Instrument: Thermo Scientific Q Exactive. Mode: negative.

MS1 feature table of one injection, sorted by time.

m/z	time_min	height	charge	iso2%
219.140	7.24	5.5e4	-	-
189.861	7.24	5.1e4	-	-
125.036	7.24	4.6e4	-	-
165.019	7.24	4.5e4	-	-
115.041	7.24	4.2e4	-	-
116.043	7.24	3.9e4	-	-
284.775	7.24	3.6e4	-	-
114.020	7.27	6.7e4	-	-
252.979	7.27	6.6e4	-	-
213.052	7.27	5.0e4	-	-
130.135	7.27	4.8e4	-	-
172.088	7.27	3.8e4	-	-
165.050	7.27	3.8e4	-	-
211.931	7.27	3.8e4	-	-
129.092	7.29	2.9e5	-	-
182.057	7.29	6.4e4	-	-
95.010	7.29	5.8e4	-	-
155.108	7.29	4.3e4	-	-
166.062	7.29	4.0e4	-	-
228.026	7.29	3.7e4	-	-
214.884	7.29	3.7e4	-	-
265.061	7.29	3.4e4	-	-
123.056	7.29	3.4e4	-	-
199.170	7.31	2.8e5	1	-
152.035	7.31	1.9e5	-	-
265.075	7.31	1.4e5	-	-
121.944	7.31	1.3e5	-	-
390.295	7.31	6.6e4	-	-
232.925	7.31	5.7e4	-	-
102.056	7.31	5.3e4	-	-
286.912	7.31	5.2e4	-	-
220.179	7.31	4.5e4	-	-
248.838	7.31	4.1e4	-	-
100.004	7.31	3.4e4	-	-
279.039	7.34	4.1e5	1	33
235.072	7.34	1.8e5	-	-
235.954	7.34	1.0e5	-	-
250.835	7.34	5.4e4	-	-
132.921	7.34	4.2e4	-	-
115.071	7.36	2.6e5	-	-
243.062	7.36	2.1e5	-	-
306.058	7.36	9.6e4	-	-
171.139	7.39	3.1e5	-	-
389.291	7.39	2.6e5	-	-
142.051	7.39	2.6e5	1	-
321.103	7.39	4.8e4	-	-
157.077	7.39	3.7e4	-	-
111.020	7.41	1.7e5	-	-
86.000	7.41	1.4e5	-	-
256.851	7.41	6.1e4	-	-
135.031	7.41	5.0e4	-	-
258.848	7.41	5.0e4	-	-
76.959	7.41	4.1e4	-	-
81.046	7.41	3.8e4	-	-
119.947	7.43	3.7e5	-	-
106.041	7.43	3.0e5	-	-
98.061	7.43	9.3e4	-	-
246.056	7.46	3.5e5	-	-
261.067	7.46	8.3e4	-	-
326.111	7.46	6.2e4	-	-
238.885	7.46	5.9e4	-	-
240.882	7.46	4.7e4	-	-
302.066	7.46	4.7e4	-	-
96.977	7.48	1.4e5	-	-
200.889	7.48	7.7e4	-	-
113.055	7.51	1.2e5	-	-
198.892	7.51	1.1e5	-	-
141.071	7.51	1.1e5	-	-
134.036	7.51	8.7e4	-	-
95.011	7.51	5.2e4	-	-
304.857	7.51	4.7e4	-	-
114.936	7.56	4.8e4	-	-
140.963	7.58	1.3e5	-	-
156.999	7.58	8.0e4	-	-
94.951	7.58	5.7e4	-	-
250.145	7.60	6.6e4	-	-
156.001	7.65	1.2e5	-	-
176.002	7.65	8.2e4	-	-
151.061	7.65	6.6e4	-	-
182.923	7.70	4.9e4	-	-
157.037	7.73	3.2e5	-	-
144.111	7.73	6.6e4	-	-
172.958	7.75	3.4e5	-	-
255.089	7.75	2.1e5	-	-
435.153	7.75	9.4e4	-	-
375.131	7.75	9.2e4	-	-
222.937	7.75	8.3e4	-	-
180.042	7.75	3.6e4	-	-
185.043	7.77	4.8e4	-	-
173.957	7.77	3.6e4	-	-
103.007	7.80	6.3e4	-	-
286.891	7.82	6.7e4	-	-
313.098	7.82	5.6e4	-	-
180.926	7.85	1.5e5	-	-
176.984	7.85	1.5e5	-	-
249.052	7.85	3.9e4	-	-
157.006	7.85	3.5e4	-	-
141.071	7.87	1.2e5	-	-
156.005	7.87	4.9e4	-	-
95.011	7.87	4.6e4	-	-
89.052	7.87	3.7e4	-	-
130.135	7.87	3.7e4	-	-
359.152	7.90	7.3e4	1	-
232.979	7.90	4.9e4	-	-
134.973	7.92	4.6e4	-	-
205.098	7.94	1.6e5	1	-
281.108	7.94	6.2e4	-	-
186.104	7.97	7.0e4	-	-
235.073	7.97	4.9e4	-	-
94.951	7.97	4.9e4	-	-
163.082	7.99	5.8e4	-	-
114.936	7.99	4.1e4	-	-
156.965	8.02	7.4e4	-	-
151.061	8.02	5.7e4	-	-
100.986	8.02	4.7e4	-	-
210.041	8.02	4.4e4	-	-
141.070	8.04	1.4e5	-	-
262.929	8.04	5.2e4	-	-
310.935	8.04	4.5e4	-	-
118.952	8.04	3.9e4	-	-
352.863	8.09	3.7e4	-	-
294.904	8.12	6.0e4	-	-
142.996	8.12	5.9e4	-	-
182.989	8.12	3.9e4	-	-
115.007	8.14	3.6e4	-	-
246.898	8.16	9.3e4	-	-
204.913	8.16	4.1e4	-	-
162.960	8.19	2.0e5	-	-
141.071	8.19	1.4e5	-	-
176.984	8.19	1.2e5	-	-
140.964	8.19	1.1e5	-	-
95.010	8.19	3.9e4	-	-
206.950	8.19	3.9e4	-	-
270.943	8.21	1.1e5	-	-
218.007	8.21	8.7e4	-	-
101.981	8.21	6.2e4	-	-
259.113	8.24	1.1e5	-	-
218.003	8.26	1.3e5	-	-
136.863	8.26	4.3e4	-	-
171.114	8.28	2.8e5	1	-
194.046	8.28	1.2e5	-	-
346.050	8.28	6.2e4	-	-
132.046	8.28	4.4e4	-	-
127.997	8.28	3.5e4	-	-
88.040	8.31	4.3e5	-	-
303.081	8.31	2.6e5	1	-
322.077	8.31	2.5e5	-	-
240.086	8.31	2.3e5	1	-
276.062	8.31	2.2e5	-	-
140.963	8.31	1.7e5	-	-
322.089	8.31	1.6e5	1	-
219.101	8.31	1.5e5	-	-
244.100	8.31	1.1e5	-	-
94.005	8.31	9.7e4	-	-
459.196	8.31	9.0e4	-	-
298.044	8.31	8.7e4	-	-
321.081	8.31	7.9e4	-	-
364.125	8.31	6.8e4	-	-
382.110	8.31	6.7e4	-	-
445.200	8.31	6.5e4	-	-
318.029	8.31	6.4e4	-	-
262.067	8.31	5.8e4	-	-
302.060	8.31	4.4e4	-	-
368.032	8.31	4.4e4	-	-
325.063	8.31	3.4e4	-	-
320.026	8.33	6.3e4	-	-
278.059	8.33	6.1e4	-	-
392.069	8.33	3.7e4	-	-
151.061	8.36	5.3e4	-	-
344.071	8.36	4.1e4	-	-
283.029	8.36	3.7e4	-	-
127.001	8.40	1.9e5	-	-
181.073	8.40	1.4e5	-	-
176.984	8.40	1.1e5	-	-
336.136	8.40	9.2e4	-	-
223.020	8.43	1.6e5	-	-
286.974	8.43	5.7e4	-	-
244.906	8.43	4.0e4	-	-
240.965	8.43	4.0e4	-	-
158.989	8.43	3.9e4	-	-
159.015	8.43	3.8e4	-	-
145.971	8.48	4.6e4	-	-
144.975	8.48	4.2e4	-	-
228.932	8.50	1.7e5	-	-
139.015	8.50	6.0e4	-	-
334.897	8.50	4.9e4	-	-
280.957	8.50	3.4e4	-	-
143.991	8.52	1.2e5	-	-
246.981	8.52	1.2e5	-	-
188.939	8.52	1.0e5	-	-
204.971	8.55	2.3e5	-	-
152.996	8.55	8.2e4	-	-
90.971	8.55	7.1e4	-	-
256.996	8.55	4.8e4	-	-
123.989	8.57	7.8e4	-	-
112.986	8.60	2.6e5	-	-
141.070	8.60	1.7e5	-	-
307.068	8.62	1.4e5	-	-
160.062	8.62	7.8e4	-	-
331.029	8.62	5.7e4	-	-
283.023	8.62	4.9e4	-	-
265.057	8.62	3.5e4	-	-
225.065	8.65	3.5e5	1	-
116.929	8.65	3.4e5	-	-
132.868	8.65	3.4e5	-	-
218.094	8.65	8.8e4	-	-
72.008	8.65	7.3e4	-	-
263.038	8.65	7.3e4	-	-
379.045	8.65	4.8e4	-	-
367.089	8.65	3.9e4	-	-
261.041	8.67	2.0e5	-	-
130.051	8.67	1.1e5	-	-
204.080	8.67	1.1e5	-	-
429.154	8.67	8.9e4	-	-
288.060	8.67	8.5e4	-	-
412.126	8.67	7.6e4	-	-
120.020	8.67	6.2e4	-	-
130.034	8.67	5.3e4	-	-
472.146	8.67	3.7e4	-	-
236.953	8.67	3.5e4	-	-
142.066	8.69	3.2e5	-	-
338.037	8.69	7.5e4	-	-
183.005	8.69	6.8e4	-	-
278.001	8.69	5.6e4	-	-
407.173	8.69	4.8e4	-	-
484.102	8.69	4.4e4	-	-
262.023	8.69	4.2e4	-	-
137.028	8.69	3.6e4	-	-
141.056	8.69	3.5e4	-	-
119.050	8.72	3.4e5	-	-
390.144	8.72	3.2e5	1	-
222.030	8.72	2.8e5	-	-
368.162	8.72	1.6e5	1	-
262.049	8.72	1.2e5	-	-
114.936	8.72	9.6e4	-	-
280.050	8.72	9.0e4	-	-
253.033	8.72	8.1e4	-	-
130.066	8.72	7.2e4	-	-
550.149	8.72	6.6e4	-	-
299.071	8.72	5.9e4	-	-
157.077	8.72	5.7e4	-	-
385.071	8.72	5.5e4	-	-
538.194	8.72	5.3e4	-	-
136.862	8.72	4.7e4	-	-
200.048	8.72	4.6e4	-	-
136.017	8.72	4.4e4	-	-
101.040	8.72	4.0e4	-	-
334.153	8.72	3.7e4	-	-
260.060	8.74	3.7e5	1	-
249.049	8.74	3.4e5	1	-
445.092	8.74	3.3e5	1	44
329.151	8.74	3.3e5	1	-
118.066	8.74	2.8e5	-	-
116.035	8.74	2.4e5	-	-
306.084	8.74	1.3e5	-	-
328.078	8.74	1.1e5	-	-
169.087	8.74	9.3e4	-	-
391.126	8.74	9.0e4	-	-
160.936	8.74	6.6e4	-	-
433.136	8.74	6.4e4	-	-
159.093	8.74	5.9e4	-	-
155.071	8.74	5.0e4	-	-
282.008	8.74	4.4e4	-	-
344.027	8.74	4.3e4	-	-
449.084	8.74	4.2e4	-	-
183.066	8.74	4.0e4	-	-
435.115	8.74	3.6e4	-	-
304.034	8.74	3.4e4	-	-
125.900	8.76	3.2e5	-	-
125.899	8.76	2.6e5	-	-
248.054	8.76	2.3e5	1	15
134.866	8.76	2.3e5	-	-
322.061	8.76	2.2e5	1	-
165.143	8.76	1.8e5	-	-
202.991	8.76	1.6e5	-	-
203.176	8.76	1.3e5	-	-
146.061	8.76	1.3e5	-	-
127.897	8.76	1.1e5	-	-
280.013	8.76	9.6e4	-	-
232.069	8.76	8.8e4	-	-
236.971	8.76	8.5e4	-	-
224.027	8.76	8.5e4	-	-
577.205	8.76	7.4e4	-	-
147.102	8.76	7.2e4	-	-
385.109	8.76	4.9e4	-	-
163.063	8.76	4.9e4	-	-
232.059	8.76	4.5e4	-	-
172.142	8.76	4.3e4	-	-
341.032	8.76	4.3e4	-	-
411.141	8.76	3.8e4	-	-
84.009	8.76	3.8e4	-	-
134.865	8.79	3.1e5	-	-
286.068	8.79	1.9e5	1	-
135.971	8.79	1.5e5	-	-
457.097	8.79	9.3e4	-	-
146.989	8.79	8.1e4	-	-
302.107	8.79	7.5e4	-	-
159.066	8.79	6.7e4	-	-
180.030	8.79	5.1e4	-	-
149.061	8.79	4.4e4	-	-
467.111	8.79	4.1e4	-	-
116.934	8.79	4.0e4	-	-
473.128	8.79	3.7e4	-	-
362.054	8.79	3.7e4	-	-
140.964	8.81	1.8e5	-	-
146.046	8.81	1.8e5	-	-
136.863	8.81	1.3e5	-	-
233.057	8.81	8.7e4	-	-
158.939	8.81	6.9e4	-	-
163.063	8.81	4.0e4	-	-
267.233	8.81	3.4e4	-	-
111.045	8.81	3.4e4	-	-
126.905	8.83	4.3e5	-	-
130.061	8.83	1.4e5	-	-
310.029	8.83	1.1e5	-	-
238.040	8.83	5.7e4	-	-
166.014	8.83	5.1e4	-	-
98.949	8.83	4.5e4	-	-
129.056	8.86	3.7e5	-	-
141.071	8.86	1.8e5	-	-
145.051	8.86	8.9e4	-	-
352.039	8.86	7.6e4	-	-
148.953	8.86	5.4e4	-	-
197.020	8.86	5.3e4	-	-
327.995	8.86	4.9e4	-	-
192.030	8.86	3.7e4	-	-
189.070	8.86	3.6e4	-	-
117.019	8.88	3.2e5	-	-
114.936	8.88	5.8e4	-	-
165.019	8.88	3.9e4	-	-
233.064	8.90	3.6e4	-	-
204.913	8.90	3.5e4	-	-
73.029	8.93	3.6e5	-	-
112.986	8.93	2.7e5	-	-
164.006	8.93	2.0e5	-	-
260.083	8.93	7.0e4	-	-
376.001	8.93	4.1e4	-	-
234.976	8.95	2.5e5	-	-
235.974	8.95	6.9e4	-	-
236.992	8.95	4.3e4	-	-
180.926	8.98	8.1e4	-	-
123.989	8.98	7.8e4	-	-
222.937	8.98	4.7e4	-	-
140.963	9.00	1.6e5	-	-
228.932	9.00	1.2e5	-	-
188.939	9.00	9.6e4	-	-
286.974	9.00	5.8e4	-	-
225.064	9.00	5.5e4	-	-
246.898	9.00	3.9e4	-	-
199.056	9.02	7.9e4	-	-
145.051	9.02	7.7e4	-	-
220.996	9.02	5.9e4	-	-
88.998	9.02	4.2e4	-	-
299.006	9.02	4.0e4	-	-
242.078	9.05	7.7e4	-	-
159.066	9.05	6.6e4	-	-
215.065	9.07	1.9e5	-	-
141.070	9.07	1.5e5	-	-
411.108	9.07	7.3e4	-	-
89.051	9.07	5.7e4	-	-
161.036	9.07	5.7e4	-	-
199.134	9.07	5.4e4	-	-
334.086	9.07	4.8e4	-	-
271.228	9.07	4.7e4	-	-
126.056	9.07	4.7e4	-	-
131.043	9.09	2.8e5	-	-
113.061	9.09	2.0e5	-	-
317.149	9.09	1.9e5	1	-
228.065	9.09	1.5e5	-	-
293.178	9.09	1.2e5	-	-
138.988	9.09	8.6e4	-	-
213.186	9.09	7.4e4	-	-
94.925	9.09	5.6e4	-	-
165.056	9.09	5.1e4	-	-
248.024	9.09	3.4e4	-	-
288.077	9.12	4.0e5	1	-
357.110	9.12	3.6e5	1	-
214.070	9.12	3.2e5	-	-
188.046	9.12	3.1e5	-	-
276.044	9.12	1.5e5	-	-
325.185	9.12	1.4e5	-	-
268.122	9.12	1.2e5	-	-
359.151	9.12	1.2e5	-	-
318.055	9.12	1.0e5	-	-
246.028	9.12	9.3e4	-	-
389.129	9.12	8.9e4	-	-
307.048	9.12	8.7e4	-	-
185.118	9.12	7.2e4	-	-
198.075	9.12	6.5e4	-	-
381.115	9.12	6.3e4	-	-
136.991	9.12	6.1e4	-	-
190.109	9.12	5.5e4	-	-
134.973	9.12	5.2e4	-	-
162.056	9.12	4.9e4	-	-
429.121	9.12	4.7e4	-	-
131.138	9.14	4.0e5	-	-
272.099	9.14	2.3e5	-	-
253.217	9.14	2.0e5	-	-
246.066	9.14	1.9e5	-	-
448.196	9.14	1.7e5	-	-
